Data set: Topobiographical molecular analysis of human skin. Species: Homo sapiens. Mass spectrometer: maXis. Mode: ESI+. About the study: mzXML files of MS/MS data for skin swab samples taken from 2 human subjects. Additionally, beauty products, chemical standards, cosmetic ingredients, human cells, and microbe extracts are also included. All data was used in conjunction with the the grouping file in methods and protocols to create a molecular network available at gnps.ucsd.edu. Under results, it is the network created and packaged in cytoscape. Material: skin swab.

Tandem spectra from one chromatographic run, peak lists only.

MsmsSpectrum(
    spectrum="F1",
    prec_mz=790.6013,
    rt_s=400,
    mz_array=[283.262,783.511,783.016,284.268,785.491,177.112,773.566,133.086,785.987,784.524,784.018,788.613,774.504,775.000,774.562,481.263,788.018,788.480,287.149,438.241,240.240,348.762],
    intensity_array=[100,61,34,27,25,24,23,22,21,20,19,14,14,12,12,9,9,9,9,9,9,9]
)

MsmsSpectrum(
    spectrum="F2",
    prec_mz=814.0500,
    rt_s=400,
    mz_array=[283.263,814.038,284.266,133.085,812.516,811.516,805.026,805.526,393.204,243.125,287.144,221.138,327.208,137.056,593.313,664.339,525.283,177.112,371.229,305.160,375.204,481.263],
    intensity_array=[100,68,21,20,15,12,10,9,8,7,7,7,6,6,6,6,6,6,5,5,5,5]
)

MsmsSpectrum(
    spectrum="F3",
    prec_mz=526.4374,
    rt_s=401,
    mz_array=[509.403,327.200,510.403,133.085,315.291,328.205,283.175,134.087,491.366,283.269,177.111,173.156,282.138,109.097,195.128,135.118,177.992,183.124,205.083,245.212,305.161,189.130],
    intensity_array=[100,68,39,24,21,18,15,8,8,7,7,6,6,6,6,5,5,5,5,5,5,5]
)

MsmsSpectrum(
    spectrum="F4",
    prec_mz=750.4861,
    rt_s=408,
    mz_array=[283.262,747.998,747.496,284.264,748.503,133.085,738.983,331.170,739.487,739.984,741.459,285.269,199.096,481.259,221.136,287.153,730.980,123.116,375.200,95.082,177.110,243.117],
    intensity_array=[100,41,37,18,15,11,6,5,5,4,4,4,3,3,3,3,3,3,3,3,3,3]
)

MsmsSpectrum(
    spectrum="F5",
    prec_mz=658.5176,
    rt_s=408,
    mz_array=[658.510,641.484,283.259,133.084,459.279,650.935,642.481,221.137,284.264,643.490,654.406,309.188,651.937,177.112,315.287,460.283,653.407,265.164,267.180,371.229,651.440,656.392],
    intensity_array=[100,29,25,11,10,9,8,6,6,6,6,5,5,5,4,4,4,4,3,3,3,3]
)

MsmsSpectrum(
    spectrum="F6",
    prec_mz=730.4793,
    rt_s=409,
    mz_array=[283.261,727.961,728.458,284.264,728.966,719.447,727.433,133.084,481.266,287.152,283.176,437.228,719.956,393.208,610.694,720.452,728.693,375.192,155.074,95.049,525.296,175.098],
    intensity_array=[100,73,57,32,21,11,9,8,6,6,5,5,4,4,4,4,4,4,4,4,4,4]
)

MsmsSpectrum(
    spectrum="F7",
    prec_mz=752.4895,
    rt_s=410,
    mz_array=[283.263,749.974,750.477,750.977,284.265,749.447,133.085,748.499,748.997,177.111,741.465,437.241,311.295,708.454,525.286,285.265,375.202,481.264],
    intensity_array=[100,75,48,32,20,13,9,9,8,7,5,4,4,3,3,3,3,3]
)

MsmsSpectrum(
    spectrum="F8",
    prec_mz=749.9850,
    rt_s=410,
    mz_array=[283.262,749.974,747.499,747.996,284.265,133.084,738.989,177.110,739.486,741.455,746.559,287.148,311.293,243.119,305.160],
    intensity_array=[100,49,38,37,23,11,9,6,6,5,5,3,3,3,3]
)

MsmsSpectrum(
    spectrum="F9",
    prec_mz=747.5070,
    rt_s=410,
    mz_array=[283.262,747.497,284.264,133.085,738.984,739.485,331.167,393.209,375.202,239.235,740.488,131.070,283.175,741.956,741.455,269.134],
    intensity_array=[100,71,14,12,10,10,4,4,4,4,4,3,3,3,3,3]
)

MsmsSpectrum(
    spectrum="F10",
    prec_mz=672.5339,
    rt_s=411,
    mz_array=[672.525,283.263,231.197,173.153,655.497,115.111,309.281,284.264,289.236,133.085,177.107,117.090,239.154,233.171,174.157,664.936,178.114,310.280,349.250,261.130,195.125,232.198],
    intensity_array=[100,67,33,30,18,17,13,12,11,8,8,8,8,7,6,5,5,5,5,5,5,5]
)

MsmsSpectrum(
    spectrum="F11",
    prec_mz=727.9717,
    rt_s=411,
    mz_array=[283.262,725.485,284.264,725.987,133.085,255.232,719.453,716.976,177.113,331.173,717.477,718.484,481.261,719.955,724.459,726.165],
    intensity_array=[100,57,29,24,13,11,7,7,5,4,4,4,3,3,3,3]
)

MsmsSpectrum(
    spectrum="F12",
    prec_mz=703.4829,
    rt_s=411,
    mz_array=[283.262,284.266,133.085,694.958,695.457,695.960,697.436,311.293,700.446,700.563,243.121,701.438,697.950,437.230,109.101,177.108,393.210,349.178,700.762,287.146,375.201,701.957],
    intensity_array=[100,32,18,15,11,10,10,8,7,7,7,6,6,5,5,5,5,5,5,5,5,4]
)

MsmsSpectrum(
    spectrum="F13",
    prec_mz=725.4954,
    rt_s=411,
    mz_array=[283.262,725.486,284.265,255.233,716.974,717.478,133.084,177.111,285.267,719.451,239.236,221.132,243.121,201.113,311.291,719.947,720.438,155.068,305.161,283.185,499.364,111.042],
    intensity_array=[100,71,19,13,11,9,9,9,8,8,6,5,5,5,4,4,4,4,4,4,4,4]
)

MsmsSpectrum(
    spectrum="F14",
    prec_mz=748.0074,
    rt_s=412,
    mz_array=[283.262,133.085,284.266,738.982,739.992,739.486,287.145,285.268,331.178,437.238,375.209,419.226,221.134,243.119,741.971,239.239,177.111,311.292,745.126],
    intensity_array=[100,18,16,12,8,6,6,4,4,4,4,4,3,3,3,3,3,3,3]
)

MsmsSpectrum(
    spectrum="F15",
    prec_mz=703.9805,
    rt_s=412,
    mz_array=[283.261,703.973,133.085,284.264,697.433,694.955,695.456,702.449,365.131,695.963,698.445,437.232,697.928,664.902,697.692,177.109,178.113,311.294,109.101,131.071,403.282,593.317],
    intensity_array=[100,41,24,16,11,10,7,6,6,5,5,5,5,5,5,4,4,4,4,4,3,3]
)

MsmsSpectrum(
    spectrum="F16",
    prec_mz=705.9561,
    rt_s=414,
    mz_array=[283.261,705.946,703.974,703.471,284.267,703.534,694.960,695.462,702.538,133.084,695.961,365.130,702.964,177.109,437.238,131.069,698.437,664.414,675.458,349.184,569.317],
    intensity_array=[100,41,28,20,13,12,10,7,7,6,6,6,5,4,4,4,3,3,3,3,3]
)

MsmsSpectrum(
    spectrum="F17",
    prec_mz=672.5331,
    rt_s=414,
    mz_array=[672.525,173.153,283.261,231.194,655.498,284.266,255.229,115.111,177.114,232.197,133.085,289.236,347.272,309.275,415.246,287.146,249.206,116.115,285.270,117.090,349.265,174.154],
    intensity_array=[100,60,55,31,27,15,14,13,12,9,8,7,7,6,6,6,6,6,5,5,5,5]
)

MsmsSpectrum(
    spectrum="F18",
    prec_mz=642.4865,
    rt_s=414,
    mz_array=[283.262,255.230,256.235,625.453,133.087,631.901,284.264,221.137,626.452,631.403,283.173,287.151,311.289,177.110,240.235,481.277,404.457,370.265,419.230,156.068,205.106,232.132],
    intensity_array=[100,100,32,21,21,16,15,13,12,10,9,9,9,8,8,8,7,7,7,6,6,6]
)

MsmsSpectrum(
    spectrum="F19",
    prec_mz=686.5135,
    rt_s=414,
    mz_array=[283.262,255.230,284.265,683.937,675.426,684.429,675.923,177.114,311.285,133.086,683.398,285.268,327.206,459.285,669.476,353.213,393.208,503.296,265.172,349.189,419.227,256.233],
    intensity_array=[100,50,26,22,18,18,16,14,13,12,11,9,9,8,8,7,7,7,7,7,7,6]
)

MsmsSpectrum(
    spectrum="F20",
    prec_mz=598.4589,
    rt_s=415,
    mz_array=[255.230,598.455,283.262,581.424,596.360,309.277,173.141,316.284,582.428,256.235,256.271,155.101,415.255,221.138,315.287,241.138,243.123,387.317,514.950,257.240,269.248,565.991],
    intensity_array=[100,75,48,29,14,14,13,11,11,10,10,9,9,9,9,8,8,8,8,8,8,8]
)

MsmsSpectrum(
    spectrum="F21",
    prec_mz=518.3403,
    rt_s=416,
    mz_array=[421.349,281.247,422.356,438.376,283.260,133.082,177.108,199.093,321.182,390.736,515.907,386.715,95.081,439.395,229.153,377.338,435.224,475.311,141.120,227.235,121.099,239.135],
    intensity_array=[100,32,31,28,16,13,12,12,11,10,9,8,8,8,8,7,7,7,7,7,7,7]
)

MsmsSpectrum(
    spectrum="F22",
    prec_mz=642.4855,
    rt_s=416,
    mz_array=[283.262,255.229,284.266,631.886,309.192,640.403,285.267,312.290,331.153,371.222,375.190,309.277,327.201,631.394,287.155,123.120,217.100,239.234,349.177,233.073,439.346,269.179],
    intensity_array=[100,70,51,22,17,15,15,15,15,14,13,13,13,13,12,12,12,12,12,11,11,11]
)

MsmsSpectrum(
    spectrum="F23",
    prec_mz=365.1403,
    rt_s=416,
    mz_array=[365.135,251.046,303.142,152.061,339.171,363.222,195.125,347.308,175.013,252.047,322.151,190.987,285.136,303.174,169.021,223.135,227.055,330.061,107.074,165.058,171.964,311.308],
    intensity_array=[100,18,5,5,4,3,3,3,3,3,3,2,2,2,2,2,2,2,2,2,2,2]
)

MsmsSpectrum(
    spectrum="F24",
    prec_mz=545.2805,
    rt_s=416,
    mz_array=[545.273,465.377,229.144,142.938,283.176,281.245,243.123,342.011,441.316,230.145,536.327,542.508,527.352,543.627,177.110,415.174,450.326,451.927,466.388,245.053,465.327,479.333],
    intensity_array=[100,16,10,10,9,8,7,7,7,6,6,6,6,6,5,5,5,5,5,5,5,5]
)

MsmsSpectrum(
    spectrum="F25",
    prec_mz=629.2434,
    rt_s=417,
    mz_array=[629.234,283.261,311.292,105.032,284.264,133.084,309.274,627.338,178.117,459.279,111.118,161.060,226.816,592.397,626.729,177.109,317.703,320.189,96.077,117.089,267.037,285.265],
    intensity_array=[100,25,15,12,12,11,10,9,9,8,8,8,8,8,8,7,7,7,7,7,7,7]
)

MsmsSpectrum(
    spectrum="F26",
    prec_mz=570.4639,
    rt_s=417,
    mz_array=[487.358,553.431,488.361,554.429,371.226,489.369,315.289,265.164,177.111,221.136,309.282,555.432,372.228,227.229,282.125,133.084,284.262,109.105,465.369,134.095,255.216,399.363],
    intensity_array=[100,90,82,44,39,31,19,18,15,15,15,13,12,12,12,11,11,11,11,10,10,9]
)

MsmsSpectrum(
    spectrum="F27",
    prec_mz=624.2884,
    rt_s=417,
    mz_array=[163.074,105.033,221.117,369.131,427.176,311.291,146.092,487.354,164.075,370.133,607.414,621.433,97.106,181.125,190.125,243.115,508.618,318.757,587.341,283.262,287.154,337.117],
    intensity_array=[100,22,17,12,9,8,8,8,8,8,8,7,7,7,7,7,7,6,6,6,6,6]
)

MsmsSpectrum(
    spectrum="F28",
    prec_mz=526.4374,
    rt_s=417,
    mz_array=[509.404,526.431,510.403,327.200,133.086,221.140,511.412,315.286,328.206,177.111,443.326,316.290,377.321,271.262,309.190,117.091,119.084,227.238,524.813,108.086,183.206,189.163],
    intensity_array=[100,49,32,27,19,14,13,13,11,9,7,7,7,7,7,6,6,6,5,5,5,4]
)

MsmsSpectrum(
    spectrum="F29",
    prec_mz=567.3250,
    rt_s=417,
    mz_array=[487.358,488.364,553.431,371.222,565.380,489.357,507.197,449.327,481.268,111.045,211.205],
    intensity_array=[100,32,16,8,7,5,4,3,3,3,3]
)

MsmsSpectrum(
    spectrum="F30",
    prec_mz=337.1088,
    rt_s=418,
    mz_array=[337.104,335.232,207.172,119.084,323.173,149.094,307.231],
    intensity_array=[100,15,9,8,8,7,7]
)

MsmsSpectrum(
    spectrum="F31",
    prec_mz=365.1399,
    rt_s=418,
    mz_array=[201.148,363.213,202.151,249.179,327.252,339.223,153.067,165.079,324.744,135.057,215.015,142.996,319.162,171.989,251.043,259.082,301.142,363.317,92.060,107.081,135.115,286.122],
    intensity_array=[100,95,86,81,70,68,65,65,65,62,62,59,59,57,57,57,57,54,51,51,51,51]
)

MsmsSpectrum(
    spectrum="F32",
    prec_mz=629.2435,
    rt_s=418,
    mz_array=[629.235,311.293,221.138,284.267,163.074,233.067,620.915,626.381,283.260,538.286,626.718,130.072,239.148,159.038,349.193,620.413,507.203,283.170,163.024,215.053,247.240,266.132],
    intensity_array=[100,7,7,7,6,6,6,6,5,5,5,5,5,5,5,5,5,5,4,4,4,4]
)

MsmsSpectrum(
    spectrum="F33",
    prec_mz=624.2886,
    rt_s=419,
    mz_array=[163.073,105.033,221.115,607.244,283.259,133.086,437.231,222.119,177.111,164.078,284.266,243.118,270.162,427.180,293.198,406.258,233.172,355.185,387.145,417.320,537.198,577.677],
    intensity_array=[100,40,18,11,10,10,10,9,8,8,7,7,7,7,6,6,6,6,6,6,6,6]
)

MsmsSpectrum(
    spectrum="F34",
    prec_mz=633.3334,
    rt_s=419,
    mz_array=[513.379,133.084,631.445,622.944,311.292,623.433,177.112,254.136,329.301,199.124,318.207,514.380,525.301,117.090,623.941,529.370,624.442,630.244,142.937,241.251,312.294,432.041],
    intensity_array=[100,98,76,74,73,65,45,39,39,38,37,37,37,34,34,34,30,30,28,25,25,25]
)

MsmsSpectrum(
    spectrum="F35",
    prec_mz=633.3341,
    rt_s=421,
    mz_array=[513.376,630.238,553.431,371.222,625.410,133.086,239.084,311.291,529.368,629.435,239.245,569.309,611.322,283.263,479.725,289.171,298.165,514.380,555.449,603.780,112.086,284.269],
    intensity_array=[100,71,68,54,48,47,45,40,36,35,34,32,32,30,30,29,29,29,29,29,28,28]
)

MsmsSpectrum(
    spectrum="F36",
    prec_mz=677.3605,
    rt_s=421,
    mz_array=[677.351,557.401,558.409,675.473,366.140,419.232,133.080,142.937,260.111,629.909,337.108,309.123,365.133,576.416,283.113,577.329,483.264,595.431,397.185,437.222,239.085,311.288],
    intensity_array=[100,32,8,7,6,5,5,5,5,5,4,4,4,4,4,4,4,4,3,3,3,3]
)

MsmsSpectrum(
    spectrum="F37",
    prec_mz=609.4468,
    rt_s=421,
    mz_array=[531.386,600.927,532.386,102.068,221.138,526.431,163.073,283.266,606.416,133.083,528.430,105.030,365.134,604.410,288.158,607.359,607.856,155.099,527.438,106.033,177.106,127.110],
    intensity_array=[100,41,35,33,31,28,26,24,21,18,18,17,17,17,16,16,16,16,16,14,14,13]
)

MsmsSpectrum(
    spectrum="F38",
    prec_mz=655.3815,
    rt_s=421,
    mz_array=[575.411,576.415,283.257,365.134,311.251,604.907,309.272,578.428,366.141,265.160,157.076,412.231,117.016,296.698,177.108,191.127,360.224,571.454,577.417,650.930,137.140,174.151],
    intensity_array=[100,54,32,28,18,14,12,11,10,10,10,10,9,9,9,9,9,9,9,9,8,8]
)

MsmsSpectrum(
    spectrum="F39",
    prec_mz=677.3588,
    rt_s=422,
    mz_array=[677.350,557.399,675.461,365.132,311.290,558.397,597.454,133.084,284.269,309.274,177.111,283.115,265.168,283.267,626.916,353.216,675.527,577.405,327.196,337.103,266.161,351.269],
    intensity_array=[100,21,12,9,9,8,6,6,5,5,5,4,4,4,4,4,4,3,3,3,3,3]
)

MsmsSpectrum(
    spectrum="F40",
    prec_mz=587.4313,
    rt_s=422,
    mz_array=[587.423,133.086,579.409,578.907,283.262,137.059,584.855,177.114,579.916,581.400,509.400,221.140,297.276,311.291,542.357,494.331,585.870,582.139,328.268,538.853,548.370,205.080],
    intensity_array=[100,19,10,9,9,8,7,7,7,7,6,6,6,6,6,6,5,5,5,5,5,5]
)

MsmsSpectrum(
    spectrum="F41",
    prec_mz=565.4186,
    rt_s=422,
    mz_array=[557.394,556.895,559.385,133.085,261.183,102.066,285.271,377.663,417.296,468.276,193.097,561.384,125.097,283.261,309.276,516.842,557.893,562.349,298.028,459.775,529.599,563.376],
    intensity_array=[100,93,67,55,39,38,36,36,36,36,35,35,33,33,33,33,33,33,32,32,32,32]
)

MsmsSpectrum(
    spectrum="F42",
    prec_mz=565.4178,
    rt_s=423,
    mz_array=[565.412,556.897,557.398,559.373,514.375,516.851,177.109,283.258,137.098,559.890,298.161,397.985,538.664,450.330,557.895,519.825,146.092,512.139,559.876,461.251,526.296,560.377],
    intensity_array=[100,18,12,10,6,6,5,5,5,5,4,4,4,4,4,4,3,3,3,3,3,3]
)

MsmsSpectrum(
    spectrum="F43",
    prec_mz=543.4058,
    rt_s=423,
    mz_array=[534.885,535.384,497.310,283.262,492.372,133.086,494.838,377.211,430.026,492.870,537.360,177.115,221.134,287.157,396.282,541.387,212.161,223.133,538.345,124.082,436.775,533.688],
    intensity_array=[100,44,33,32,31,28,25,25,20,19,19,17,16,16,16,16,15,15,15,15,15,15]
)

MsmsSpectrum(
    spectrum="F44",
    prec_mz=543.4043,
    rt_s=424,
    mz_array=[543.397,534.883,535.386,537.359,535.886,537.862,133.086,538.992,541.342,538.362,495.338,535.687,377.217,439.255,519.004,311.293,536.396,281.240,541.449,283.261,146.094,526.350],
    intensity_array=[100,29,29,21,9,7,6,6,6,6,6,6,5,5,5,5,5,5,5,4,4,4]
)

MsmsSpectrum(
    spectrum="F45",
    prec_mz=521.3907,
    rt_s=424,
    mz_array=[521.383,512.869,513.373,515.351,513.874,475.306,515.842,243.152,265.172,177.106,197.222,415.265,519.137,473.318,102.065,165.125,423.758,490.854,517.335,135.092,233.120,317.707],
    intensity_array=[100,43,31,17,12,9,9,8,7,7,5,5,5,5,4,4,4,4,4,4,4,4]
)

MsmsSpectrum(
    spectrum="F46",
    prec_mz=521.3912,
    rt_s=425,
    mz_array=[512.871,513.377,515.348,513.878,133.085,177.109,515.847,414.756,329.295,519.334,514.382,459.166,199.120,415.768,457.179,472.828,296.201,423.263,124.078,309.214,359.202,162.990],
    intensity_array=[100,84,35,29,25,17,12,10,10,9,9,9,8,8,8,8,8,8,7,7,7,7]
)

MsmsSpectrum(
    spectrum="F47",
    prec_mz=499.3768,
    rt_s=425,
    mz_array=[499.370,490.859,491.358,493.333,491.857,133.085,493.837,497.366,243.149,392.739,395.218,421.210,492.364,492.844,221.138,481.320,482.341,177.107,490.763,283.262,392.858,448.325],
    intensity_array=[100,81,44,23,15,15,15,9,8,8,6,6,6,6,6,6,6,5,5,4,4,4]
)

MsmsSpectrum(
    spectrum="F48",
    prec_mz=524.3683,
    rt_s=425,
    mz_array=[513.368,524.365,521.885,521.386,512.870,515.346,522.385,133.082,515.850,417.244,221.139,513.875,415.267,521.232,522.210,520.925,102.068,255.145,124.082,259.159,163.993,362.741],
    intensity_array=[100,73,69,65,53,52,38,25,24,23,18,18,18,17,16,15,14,14,13,13,12,12]
)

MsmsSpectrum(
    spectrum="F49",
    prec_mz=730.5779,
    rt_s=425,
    mz_array=[173.151,713.544,311.291,283.264,728.826,289.234,367.269,232.198,427.208,115.110,428.216,177.111,509.313,99.046,285.145,596.003,715.102,105.058,177.139,231.193,687.437,714.528],
    intensity_array=[100,79,74,39,36,29,29,28,26,26,25,24,24,21,21,21,21,20,20,20,20,20]
)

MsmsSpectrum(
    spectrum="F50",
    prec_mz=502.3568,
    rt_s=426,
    mz_array=[499.370,499.873,490.856,491.357,493.331,133.085,493.835,500.373,377.213,392.745,421.186,393.249,492.355,491.861,144.074,395.230,499.324,482.344,221.139,289.157,494.333,188.101],
    intensity_array=[100,86,74,63,57,30,22,22,20,14,14,14,13,13,12,11,11,11,10,10,10,9]
)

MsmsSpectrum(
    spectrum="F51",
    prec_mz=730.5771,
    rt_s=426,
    mz_array=[730.567,173.151,231.194,133.087,713.539,311.294,289.238,283.263,116.114,722.466,728.811,115.110,728.464,479.299,727.940,117.091,291.219,347.279,722.796,312.307,719.453,137.103],
    intensity_array=[100,28,26,13,11,10,10,7,6,6,5,5,5,5,5,5,5,5,5,5,4,4]
)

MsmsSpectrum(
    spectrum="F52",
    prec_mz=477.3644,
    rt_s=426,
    mz_array=[468.845,477.357,469.344,471.324,469.848,471.826,177.111,370.735,133.085,472.320,362.221,329.299,197.226,172.108,371.238,261.119,460.332,470.356,289.158,340.221,333.190,394.799],
    intensity_array=[100,49,43,37,19,18,9,8,8,8,7,5,4,4,4,4,4,4,4,3,3,3]
)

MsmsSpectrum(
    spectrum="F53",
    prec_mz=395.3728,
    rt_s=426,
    mz_array=[145.101,159.115,117.069,173.131,105.069,247.239,135.115,147.114,255.208,227.177,157.100,195.123,315.309,241.197,275.280,131.084,143.083,95.091,127.076,149.134,311.305,113.059],
    intensity_array=[100,100,79,72,69,66,62,61,61,59,57,57,56,52,51,49,44,43,43,43,43,41]
)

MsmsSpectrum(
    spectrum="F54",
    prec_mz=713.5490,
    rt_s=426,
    mz_array=[173.152,231.195,312.294,115.110,311.293,117.092,133.083,289.235,281.249,695.497,175.133,613.329,708.981,233.173,283.262,503.314,146.089,243.118,353.224,669.483,695.425,360.246],
    intensity_array=[100,49,32,30,29,28,24,24,20,19,18,18,17,16,13,13,12,12,11,11,11,11]
)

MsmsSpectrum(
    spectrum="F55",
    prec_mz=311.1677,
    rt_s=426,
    mz_array=[311.163,161.096,135.044,118.077,105.069,146.068,309.130,162.101,255.100,203.111,136.047,117.072,247.227,92.032,204.105,237.102,265.249,293.167,275.218,109.061,115.052,308.906],
    intensity_array=[100,24,21,15,11,9,6,6,5,5,4,4,4,3,3,3,3,3,3,2,2,2]
)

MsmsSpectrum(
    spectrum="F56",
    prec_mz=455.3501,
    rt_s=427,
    mz_array=[446.833,449.308,447.333,455.344,449.810,340.199,348.728,447.831,448.331,438.320,221.136,133.088,450.315,285.275,351.196,341.210,289.157,438.808,329.305,439.346,418.345,323.263],
    intensity_array=[100,97,65,58,43,21,21,21,20,20,16,15,15,13,12,12,11,10,10,10,9,9]
)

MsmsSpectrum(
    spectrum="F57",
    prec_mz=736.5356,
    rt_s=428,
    mz_array=[736.526,311.292,312.301,177.111,133.087,734.457,731.448,265.166,733.570,117.094,283.261,221.135,447.286,267.272,476.318,730.983,372.236,688.897,729.792,377.211,166.084,287.149],
    intensity_array=[100,21,7,6,6,5,5,5,5,4,4,4,4,4,4,4,3,3,3,3,3,3]
)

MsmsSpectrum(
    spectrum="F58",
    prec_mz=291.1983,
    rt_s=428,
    mz_array=[161.059,133.063,179.068,118.039,162.062,103.053,105.069,104.054,180.070,115.052,134.067,92.022,275.248,204.969,117.032,197.124,109.061,181.074,289.289,90.046,178.058],
    intensity_array=[100,42,42,39,19,10,9,8,7,7,7,5,5,5,4,4,4,4,4,4,4]
)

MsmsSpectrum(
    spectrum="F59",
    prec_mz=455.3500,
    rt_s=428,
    mz_array=[446.832,447.334,447.835,449.309,449.809,133.085,340.208,438.312,453.318,450.320,285.278,351.196,348.723,232.127,377.204,438.811,359.198,215.055,418.336,163.105,427.297,435.346],
    intensity_array=[100,33,25,24,16,14,12,10,8,7,7,7,6,6,6,6,5,5,5,5,5,5]
)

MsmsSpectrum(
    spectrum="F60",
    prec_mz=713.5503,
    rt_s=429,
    mz_array=[173.153,311.295,231.195,115.110,283.259,133.086,117.088,175.133,174.153,159.139,708.970,116.116,289.238,99.043,177.109,252.188,291.212,312.295,309.187,349.258,284.266,367.266],
    intensity_array=[100,51,34,25,23,20,19,16,14,12,12,11,11,10,10,9,9,8,8,8,8,8]
)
